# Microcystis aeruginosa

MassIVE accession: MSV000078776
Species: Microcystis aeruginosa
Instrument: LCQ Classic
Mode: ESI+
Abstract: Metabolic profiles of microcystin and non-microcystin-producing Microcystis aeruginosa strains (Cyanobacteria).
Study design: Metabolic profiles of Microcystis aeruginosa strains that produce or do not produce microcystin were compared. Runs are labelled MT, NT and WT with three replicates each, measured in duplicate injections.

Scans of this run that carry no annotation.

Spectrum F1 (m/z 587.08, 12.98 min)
375.9282 -> I=7
419.9713 -> I=13
467.9033 -> I=6
475.9402 -> I=27
501.9682 -> I=6
503.8870 -> I=3
521.0432 -> I=6
521.9878 -> I=8
539.0164 -> I=100
541.9456 -> I=6
542.9033 -> I=7
558.9863 -> I=12
569.0277 -> I=66

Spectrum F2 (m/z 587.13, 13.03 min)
375.9467 -> I=7
419.9601 -> I=15
467.9498 -> I=6
475.9998 -> I=25
484.0023 -> I=4
501.9139 -> I=7
516.0607 -> I=3
521.1182 -> I=8
522.0099 -> I=7
539.0360 -> I=100
541.9565 -> I=7
542.9963 -> I=8
558.9946 -> I=10
569.0190 -> I=66

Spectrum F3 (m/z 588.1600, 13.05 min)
376.9409 -> I=4
419.8867 -> I=6
420.9383 -> I=9
468.8624 -> I=6
475.9759 -> I=7
476.9457 -> I=19
484.9392 -> I=4
502.9917 -> I=7
517.0557 -> I=3
522.0092 -> I=9
522.9719 -> I=9
539.0149 -> I=18
540.0339 -> I=100
542.8943 -> I=9
543.9385 -> I=9
560.0160 -> I=11
569.0266 -> I=8
569.9988 -> I=64

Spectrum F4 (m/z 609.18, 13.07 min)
523.2946 -> I=3
524.0380 -> I=12
550.0801 -> I=10
551.9155 -> I=19
561.0726 -> I=9
563.1108 -> I=5
565.0475 -> I=9
580.9703 -> I=100
582.0181 -> I=14
590.8641 -> I=4

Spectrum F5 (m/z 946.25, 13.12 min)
369.8984 -> I=50
413.9124 -> I=6
455.7173 -> I=4
459.8246 -> I=9
486.8264 -> I=24
528.9388 -> I=23
533.1063 -> I=5
556.8479 -> I=29
649.9814 -> I=10
667.9648 -> I=7
691.9441 -> I=7
715.1200 -> I=72
720.0115 -> I=28
733.0259 -> I=100
810.8121 -> I=5
829.0587 -> I=49
847.0862 -> I=28
927.9713 -> I=17

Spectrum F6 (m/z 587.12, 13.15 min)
375.8059 -> I=4
419.8129 -> I=16
475.9186 -> I=28
494.8977 -> I=3
502.0483 -> I=5
521.0312 -> I=8
521.8384 -> I=4
539.0378 -> I=100
542.0077 -> I=7
542.9451 -> I=10
558.9229 -> I=13
569.0217 -> I=69

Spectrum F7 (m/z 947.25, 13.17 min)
370.0169 -> I=27
441.8466 -> I=9
459.8917 -> I=8
486.8701 -> I=29
528.9341 -> I=14
529.9475 -> I=8
557.0350 -> I=44
649.8757 -> I=9
668.0088 -> I=11
715.0320 -> I=56
716.1281 -> I=20
719.9987 -> I=40
720.9331 -> I=14
733.0282 -> I=100
733.9238 -> I=18
829.1245 -> I=38
847.1157 -> I=13
928.0583 -> I=29

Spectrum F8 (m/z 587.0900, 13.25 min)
243.1859 -> I=5
376.1282 -> I=13
391.7489 -> I=5
419.8136 -> I=18
423.9433 -> I=7
475.8190 -> I=25
484.1979 -> I=3
495.3572 -> I=5
503.9622 -> I=11
515.8195 -> I=4
521.1118 -> I=6
521.9561 -> I=6
538.9934 -> I=100
542.6333 -> I=14
558.9622 -> I=9
569.0518 -> I=51

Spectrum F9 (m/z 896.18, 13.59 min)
257.9907 -> I=7
369.8389 -> I=46
429.8016 -> I=16
486.8795 -> I=17
511.2251 -> I=8
529.0251 -> I=35
552.9250 -> I=15
556.7635 -> I=30
665.1655 -> I=100
669.8290 -> I=32
683.1090 -> I=98
687.9718 -> I=15
733.0765 -> I=9
773.2433 -> I=8
779.1371 -> I=21
796.9661 -> I=20
827.7594 -> I=6
860.5757 -> I=7

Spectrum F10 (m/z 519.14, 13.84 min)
222.8924 -> I=11
250.8233 -> I=8
336.8013 -> I=28
364.8202 -> I=21
404.1106 -> I=8
404.8684 -> I=37
405.8273 -> I=9
408.1559 -> I=9
421.9772 -> I=9
433.9718 -> I=48
435.9278 -> I=52
436.9133 -> I=12
447.8737 -> I=46
474.9128 -> I=11
476.0226 -> I=15
490.9899 -> I=100
492.0252 -> I=14
500.9918 -> I=64

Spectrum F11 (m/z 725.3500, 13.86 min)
406.9304 -> I=5
492.0699 -> I=9
550.1013 -> I=18
568.0850 -> I=81
569.0483 -> I=8
594.0044 -> I=30
611.9934 -> I=100
612.9829 -> I=17
707.0801 -> I=37
708.0868 -> I=5

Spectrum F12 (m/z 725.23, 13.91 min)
492.0386 -> I=7
517.9614 -> I=4
519.9507 -> I=4
550.0417 -> I=17
568.0576 -> I=93
586.0474 -> I=5
593.9509 -> I=34
611.9811 -> I=100
707.1094 -> I=34

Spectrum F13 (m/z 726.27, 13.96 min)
406.8693 -> I=4
491.8879 -> I=3
524.9666 -> I=4
550.0330 -> I=9
551.0337 -> I=7
568.0620 -> I=63
569.1135 -> I=35
570.0176 -> I=4
586.1111 -> I=3
594.0503 -> I=23
594.9395 -> I=14
612.0156 -> I=100
612.9910 -> I=46
614.0730 -> I=6
707.1105 -> I=63
708.0875 -> I=12
719.4817 -> I=3

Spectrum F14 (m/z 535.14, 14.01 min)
225.0034 -> I=3
268.9458 -> I=8
406.0797 -> I=5
421.9914 -> I=4
424.0400 -> I=17
432.0344 -> I=4
449.9417 -> I=31
461.0654 -> I=6
490.0822 -> I=4
491.0338 -> I=9
501.0703 -> I=3
507.0500 -> I=7
517.0947 -> I=100
518.0938 -> I=8

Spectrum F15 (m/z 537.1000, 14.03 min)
269.0210 -> I=6
269.9753 -> I=4
424.0352 -> I=4
425.0670 -> I=13
426.0932 -> I=6
449.9731 -> I=6
451.0021 -> I=26
451.9991 -> I=12
462.1036 -> I=4
463.0644 -> I=4
491.1077 -> I=5
492.0660 -> I=9
502.0193 -> I=4
508.0746 -> I=8
509.0427 -> I=4
518.1289 -> I=100
519.1285 -> I=41

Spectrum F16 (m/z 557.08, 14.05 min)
427.4152 -> I=5
453.2234 -> I=4
453.9779 -> I=5
457.7957 -> I=5
471.9849 -> I=22
473.1605 -> I=14
498.1019 -> I=17
499.2538 -> I=12
511.1146 -> I=10
513.0629 -> I=34
514.0206 -> I=8
527.6356 -> I=7
529.0857 -> I=100
530.0505 -> I=26
531.3489 -> I=5
538.8655 -> I=4
554.6304 -> I=5
557.0741 -> I=62

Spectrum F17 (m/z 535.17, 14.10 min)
224.9729 -> I=3
268.9099 -> I=6
405.9935 -> I=4
423.9650 -> I=14
432.0241 -> I=4
449.9549 -> I=33
461.0425 -> I=6
490.0571 -> I=5
491.0424 -> I=10
501.0703 -> I=4
507.0457 -> I=7
517.0591 -> I=100
518.0873 -> I=15

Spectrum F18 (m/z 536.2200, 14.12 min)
225.0013 -> I=3
268.9542 -> I=8
406.0084 -> I=4
423.9855 -> I=17
425.0350 -> I=4
432.0527 -> I=5
449.9525 -> I=30
451.0411 -> I=8
461.0465 -> I=6
490.0051 -> I=6
491.0674 -> I=7
501.0793 -> I=4
507.0710 -> I=8
517.0852 -> I=100
518.0950 -> I=32

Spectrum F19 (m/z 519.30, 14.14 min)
209.0233 -> I=25
235.1303 -> I=19
265.1033 -> I=18
278.8455 -> I=30
321.9659 -> I=30
337.0422 -> I=21
364.7575 -> I=27
383.1647 -> I=18
405.0089 -> I=36
408.0167 -> I=79
432.7694 -> I=26
434.0117 -> I=100
435.9183 -> I=53
447.9736 -> I=61
460.0367 -> I=33
491.1172 -> I=92
492.1754 -> I=29
501.1815 -> I=18

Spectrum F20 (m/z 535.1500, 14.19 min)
268.8207 -> I=7
406.0613 -> I=4
423.9291 -> I=14
449.9340 -> I=34
450.9052 -> I=6
461.0983 -> I=4
464.1945 -> I=3
489.9966 -> I=3
491.0468 -> I=7
507.0460 -> I=9
517.0896 -> I=100
518.1365 -> I=21

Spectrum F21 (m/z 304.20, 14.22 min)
91.0624 -> I=24
212.0928 -> I=100

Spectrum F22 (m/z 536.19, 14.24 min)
269.0684 -> I=3
405.1434 -> I=4
423.9639 -> I=13
425.0781 -> I=4
449.8835 -> I=19
450.9327 -> I=4
461.2616 -> I=3
464.1050 -> I=6
466.8327 -> I=5
489.8783 -> I=4
490.9316 -> I=6
492.9214 -> I=3
501.0062 -> I=4
507.0181 -> I=24
508.1227 -> I=8
517.0974 -> I=100
518.1394 -> I=22
519.0359 -> I=8

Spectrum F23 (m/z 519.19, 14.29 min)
197.9788 -> I=17
222.9610 -> I=32
223.9299 -> I=36
250.8469 -> I=23
251.7792 -> I=16
364.8871 -> I=21
390.9907 -> I=18
407.0247 -> I=19
407.9721 -> I=87
434.0047 -> I=41
435.9087 -> I=25
473.9079 -> I=21
474.9767 -> I=24
475.9646 -> I=62
490.0435 -> I=18
491.0192 -> I=30
500.0187 -> I=24
501.0558 -> I=100

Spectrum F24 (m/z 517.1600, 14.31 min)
197.0408 -> I=11
197.9041 -> I=37
222.8966 -> I=100
250.7718 -> I=51
276.9142 -> I=4
307.7162 -> I=4
350.9627 -> I=6
362.8127 -> I=10
388.9421 -> I=6
404.9274 -> I=7
405.9617 -> I=40
431.9617 -> I=21
433.8725 -> I=30
445.9468 -> I=12
472.9106 -> I=17
488.9534 -> I=33
499.0441 -> I=40
499.9820 -> I=4

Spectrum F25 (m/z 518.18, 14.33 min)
196.9591 -> I=8
197.9084 -> I=44
222.9267 -> I=100
223.9381 -> I=15
250.7690 -> I=50
350.9661 -> I=11
362.8961 -> I=10
405.9914 -> I=37
431.9271 -> I=18
433.1039 -> I=7
433.9161 -> I=30
434.9050 -> I=9
445.8935 -> I=10
472.8987 -> I=17
489.0123 -> I=31
490.0965 -> I=9
499.0715 -> I=31
500.0029 -> I=17

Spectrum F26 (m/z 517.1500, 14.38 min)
196.8298 -> I=4
197.8660 -> I=47
222.9074 -> I=100
250.7731 -> I=46
307.7323 -> I=6
333.0133 -> I=5
351.0474 -> I=6
362.7922 -> I=6
388.9125 -> I=7
404.9205 -> I=5
405.9915 -> I=42
431.9618 -> I=22
433.8782 -> I=47
445.9569 -> I=6
472.1409 -> I=5
472.8815 -> I=30
488.9691 -> I=30
499.0300 -> I=50

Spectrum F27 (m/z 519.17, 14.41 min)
222.8940 -> I=100
223.8573 -> I=79
251.7880 -> I=26
308.9294 -> I=25
351.0669 -> I=28
406.9274 -> I=22
408.0124 -> I=59
433.1051 -> I=24
433.9117 -> I=30
434.7944 -> I=26
446.9318 -> I=34
474.0445 -> I=28
474.8320 -> I=34
475.9130 -> I=42
489.8060 -> I=25
499.9822 -> I=42
501.1476 -> I=45
502.1367 -> I=30

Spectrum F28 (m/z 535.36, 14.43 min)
166.8414 -> I=4
268.8468 -> I=4
309.1838 -> I=3
406.1252 -> I=6
423.7490 -> I=7
431.9601 -> I=5
449.8909 -> I=39
450.9157 -> I=4
462.0145 -> I=3
489.0475 -> I=8
489.8569 -> I=8
490.9124 -> I=4
506.9395 -> I=10
508.0743 -> I=7
517.1021 -> I=100
518.1368 -> I=17

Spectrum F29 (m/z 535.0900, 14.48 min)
268.7937 -> I=7
387.9964 -> I=4
423.9927 -> I=17
449.9405 -> I=26
450.9673 -> I=4
460.9537 -> I=8
490.1146 -> I=6
491.0041 -> I=13
500.9513 -> I=3
507.0789 -> I=6
516.1934 -> I=6
517.0999 -> I=100
518.1587 -> I=30

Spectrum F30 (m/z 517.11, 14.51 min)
197.2383 -> I=11
197.8907 -> I=38
222.8514 -> I=100
224.0787 -> I=6
234.2900 -> I=3
267.0739 -> I=12
351.9617 -> I=8
362.8431 -> I=12
405.9253 -> I=23
431.8634 -> I=26
433.7964 -> I=20
446.1204 -> I=7
472.1414 -> I=6
473.0550 -> I=12
474.0497 -> I=12
489.0595 -> I=27
498.9515 -> I=11
